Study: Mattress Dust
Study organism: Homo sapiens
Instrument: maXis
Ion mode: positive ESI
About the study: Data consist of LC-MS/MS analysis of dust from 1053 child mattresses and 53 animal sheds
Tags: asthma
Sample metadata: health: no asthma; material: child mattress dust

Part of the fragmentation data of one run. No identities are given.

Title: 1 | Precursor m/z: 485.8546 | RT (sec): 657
m/z;intensidade
133.085;0.49
144.079;1.00
166.090;0.42
221.140;0.42
333.191;0.31
377.211;0.34
437.231;0.40
481.262;0.54
482.264;0.44
483.367;0.79

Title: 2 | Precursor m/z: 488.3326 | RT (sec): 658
m/z;intensidade
144.076;0.04
166.092;0.05
177.114;0.03
215.131;0.03
221.137;0.03
333.187;0.05
481.263;0.04
485.382;0.04
488.332;1.00

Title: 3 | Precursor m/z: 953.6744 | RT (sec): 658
m/z;intensidade
133.086;0.01
177.112;0.02
221.144;0.01
932.682;0.01
949.725;0.01
950.724;0.01
951.657;0.01
953.673;1.00

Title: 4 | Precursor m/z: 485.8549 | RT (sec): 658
m/z;intensidade
133.087;0.80
144.077;0.99
177.110;0.75
215.129;0.73
259.158;0.66
333.191;0.80
377.213;0.60
437.232;0.76
481.259;1.00

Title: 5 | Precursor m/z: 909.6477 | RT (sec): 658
m/z;intensidade
909.648;1.00

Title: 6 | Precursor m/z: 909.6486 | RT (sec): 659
m/z;intensidade
133.087;0.01
909.648;1.00

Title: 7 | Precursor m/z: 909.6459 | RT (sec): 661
m/z;intensidade
909.647;1.00

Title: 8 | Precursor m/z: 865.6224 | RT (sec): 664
m/z;intensidade
133.083;0.04
865.622;1.00

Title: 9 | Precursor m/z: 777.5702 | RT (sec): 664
m/z;intensidade
178.120;0.01
777.570;1.00

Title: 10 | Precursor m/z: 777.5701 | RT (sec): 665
m/z;intensidade
777.570;1.00

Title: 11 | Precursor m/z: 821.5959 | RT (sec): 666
m/z;intensidade
821.596;1.00

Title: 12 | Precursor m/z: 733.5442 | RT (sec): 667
m/z;intensidade
731.518;0.01
733.543;1.00

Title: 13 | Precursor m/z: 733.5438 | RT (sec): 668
m/z;intensidade
731.517;0.01
733.544;1.00

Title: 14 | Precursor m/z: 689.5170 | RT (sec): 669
m/z;intensidade
687.498;0.01
689.516;1.00

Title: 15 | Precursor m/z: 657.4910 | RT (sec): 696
m/z;intensidade
109.100;0.04
172.145;0.04
199.172;0.04
307.264;0.07
308.265;0.04
309.280;0.07
339.288;0.06
603.532;0.08
604.537;0.05
657.490;1.00

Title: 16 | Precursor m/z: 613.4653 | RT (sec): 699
m/z;intensidade
255.234;0.04
283.262;0.06
309.275;0.03
520.544;0.04
613.465;1.00

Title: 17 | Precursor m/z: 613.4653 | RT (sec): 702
m/z;intensidade
255.233;0.11
256.235;0.06
283.264;0.22
284.268;0.07
613.467;1.00

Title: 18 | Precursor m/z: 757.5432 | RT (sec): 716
m/z;intensidade
228.207;0.05
755.161;0.05
755.503;0.12
755.836;0.06
757.542;1.00

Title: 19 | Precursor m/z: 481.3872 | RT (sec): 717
m/z;intensidade
480.544;0.04
481.387;1.00

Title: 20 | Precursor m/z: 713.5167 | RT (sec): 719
m/z;intensidade
228.206;0.03
713.517;1.00

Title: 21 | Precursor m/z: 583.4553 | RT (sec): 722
m/z;intensidade
583.456;1.00

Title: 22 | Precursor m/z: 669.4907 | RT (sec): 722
m/z;intensidade
283.264;0.12
309.279;0.10
310.285;0.06
666.603;0.04
667.606;0.04
669.492;1.00

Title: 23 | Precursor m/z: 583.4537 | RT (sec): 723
m/z;intensidade
282.276;0.03
583.453;1.00

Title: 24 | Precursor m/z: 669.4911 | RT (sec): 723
m/z;intensidade
283.265;0.11
284.267;0.04
309.279;0.11
310.281;0.04
667.597;0.05
669.490;1.00

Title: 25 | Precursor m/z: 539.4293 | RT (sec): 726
m/z;intensidade
471.343;0.03
539.428;1.00

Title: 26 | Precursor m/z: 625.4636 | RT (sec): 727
m/z;intensidade
283.266;0.05
625.465;1.00

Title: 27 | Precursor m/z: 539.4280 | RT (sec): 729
m/z;intensidade
538.591;0.06
539.427;1.00

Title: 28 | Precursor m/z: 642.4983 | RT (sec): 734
m/z;intensidade
283.263;0.13
642.500;1.00

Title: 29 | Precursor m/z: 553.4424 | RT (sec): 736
m/z;intensidade
550.631;0.05
553.442;1.00

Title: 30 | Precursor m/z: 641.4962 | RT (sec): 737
m/z;intensidade
227.197;0.02
255.235;0.02
283.264;0.03
284.267;0.03
310.281;0.03
638.602;0.03
641.496;1.00

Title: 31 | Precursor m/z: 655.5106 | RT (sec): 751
m/z;intensidade
283.265;0.04
653.518;0.08
655.511;1.00

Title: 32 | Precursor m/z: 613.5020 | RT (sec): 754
m/z;intensidade
283.262;0.10
610.574;0.05
611.484;0.63
613.502;1.00

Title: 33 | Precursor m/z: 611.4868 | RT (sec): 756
m/z;intensidade
164.920;0.03
283.265;0.15
284.267;0.05
552.510;0.03
611.486;1.00

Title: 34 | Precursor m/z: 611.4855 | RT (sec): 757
m/z;intensidade
283.263;0.05
609.429;0.02
609.497;0.02
609.934;0.03
611.486;1.00

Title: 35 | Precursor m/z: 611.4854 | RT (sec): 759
m/z;intensidade
283.263;0.10
609.442;0.04
609.927;0.03
611.485;1.00

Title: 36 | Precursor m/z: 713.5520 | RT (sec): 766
m/z;intensidade
713.551;1.00

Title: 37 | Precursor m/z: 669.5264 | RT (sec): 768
m/z;intensidade
255.230;0.07
283.262;0.10
311.297;0.05
312.304;0.05
669.527;1.00

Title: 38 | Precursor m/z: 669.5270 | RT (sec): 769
m/z;intensidade
227.200;0.02
228.203;0.02
283.263;0.03
311.292;0.08
669.527;1.00

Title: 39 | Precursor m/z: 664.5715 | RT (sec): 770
m/z;intensidade
199.169;0.10
227.201;1.00
228.206;0.19
255.230;0.06
309.276;0.11
310.281;0.07
311.297;0.24
409.287;0.07

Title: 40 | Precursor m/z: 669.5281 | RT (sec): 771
m/z;intensidade
227.201;0.01
228.203;0.01
283.260;0.02
311.299;0.02
666.537;0.01
669.528;1.00

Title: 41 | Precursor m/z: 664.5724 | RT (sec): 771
m/z;intensidade
199.168;0.10
227.202;1.00
228.204;0.21
283.259;0.03
309.280;0.13
311.293;0.09
664.578;0.05

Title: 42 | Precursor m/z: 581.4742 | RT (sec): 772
m/z;intensidade
581.475;1.00

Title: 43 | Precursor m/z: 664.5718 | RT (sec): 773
m/z;intensidade
199.170;0.21
227.201;1.00
228.205;0.20
283.265;0.04
309.279;0.17
310.283;0.05
311.295;0.25
312.296;0.04
664.569;0.05

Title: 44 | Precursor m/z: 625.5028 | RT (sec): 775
m/z;intensidade
227.202;0.01
228.208;0.01
229.206;0.01
625.502;1.00

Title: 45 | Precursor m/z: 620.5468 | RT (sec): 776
m/z;intensidade
199.169;0.08
200.175;0.03
227.202;1.00
228.205;0.15
229.210;0.02
618.633;0.02

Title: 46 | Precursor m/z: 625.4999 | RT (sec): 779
m/z;intensidade
227.202;0.01
625.499;1.00

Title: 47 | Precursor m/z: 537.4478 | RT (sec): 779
m/z;intensidade
534.591;0.07
535.602;0.06
537.447;1.00

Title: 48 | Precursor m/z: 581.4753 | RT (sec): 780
m/z;intensidade
492.551;0.01
581.476;1.00

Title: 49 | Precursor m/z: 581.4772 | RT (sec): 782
m/z;intensidade
581.477;1.00

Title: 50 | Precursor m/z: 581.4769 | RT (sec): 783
m/z;intensidade
579.452;0.01
581.476;1.00

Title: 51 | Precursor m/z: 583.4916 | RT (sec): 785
m/z;intensidade
581.475;0.19
583.491;1.00

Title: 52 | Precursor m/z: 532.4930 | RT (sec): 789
m/z;intensidade
199.168;0.08
227.201;1.00
228.205;0.11

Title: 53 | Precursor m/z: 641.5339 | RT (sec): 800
m/z;intensidade
283.265;0.14
284.266;0.07
311.296;0.13
312.300;0.04
638.604;0.04
639.518;0.15
639.608;0.03
641.533;1.00

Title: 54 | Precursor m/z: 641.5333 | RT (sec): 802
m/z;intensidade
283.262;0.04
284.267;0.01
311.296;0.03
312.295;0.01
638.611;0.01
639.518;0.04
639.607;0.01
641.534;1.00

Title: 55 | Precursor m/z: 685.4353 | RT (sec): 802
m/z;intensidade
685.436;1.00
685.547;0.06

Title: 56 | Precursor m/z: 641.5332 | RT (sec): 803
m/z;intensidade
283.262;0.01
311.293;0.01
639.510;0.01
639.613;0.01
641.533;1.00

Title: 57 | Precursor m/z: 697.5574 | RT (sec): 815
m/z;intensidade
697.557;1.00

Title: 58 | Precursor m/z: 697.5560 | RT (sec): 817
m/z;intensidade
696.490;0.04
697.555;1.00

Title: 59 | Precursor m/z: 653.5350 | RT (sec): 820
m/z;intensidade
297.281;0.01
298.280;0.01
311.292;0.01
651.454;0.01
653.536;1.00

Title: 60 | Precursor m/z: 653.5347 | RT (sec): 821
m/z;intensidade
256.234;0.01
257.245;0.01
297.282;0.01
311.297;0.02
651.956;0.01
653.535;1.00

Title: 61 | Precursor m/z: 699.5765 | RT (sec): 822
m/z;intensidade
697.553;0.01
699.576;1.00

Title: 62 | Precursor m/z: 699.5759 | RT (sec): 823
m/z;intensidade
307.266;0.02
697.555;0.01
699.575;1.00

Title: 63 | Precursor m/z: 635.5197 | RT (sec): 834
m/z;intensidade
283.262;0.10
311.294;0.08
635.519;1.00

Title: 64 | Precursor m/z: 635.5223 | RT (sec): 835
m/z;intensidade
283.264;0.07
311.293;0.05
635.523;1.00

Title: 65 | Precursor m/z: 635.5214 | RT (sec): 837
m/z;intensidade
283.262;0.04
311.295;0.05
635.523;1.00

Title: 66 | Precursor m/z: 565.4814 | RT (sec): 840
m/z;intensidade
565.481;1.00

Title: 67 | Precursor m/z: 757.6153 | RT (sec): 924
m/z;intensidade
184.077;0.07
757.615;1.00
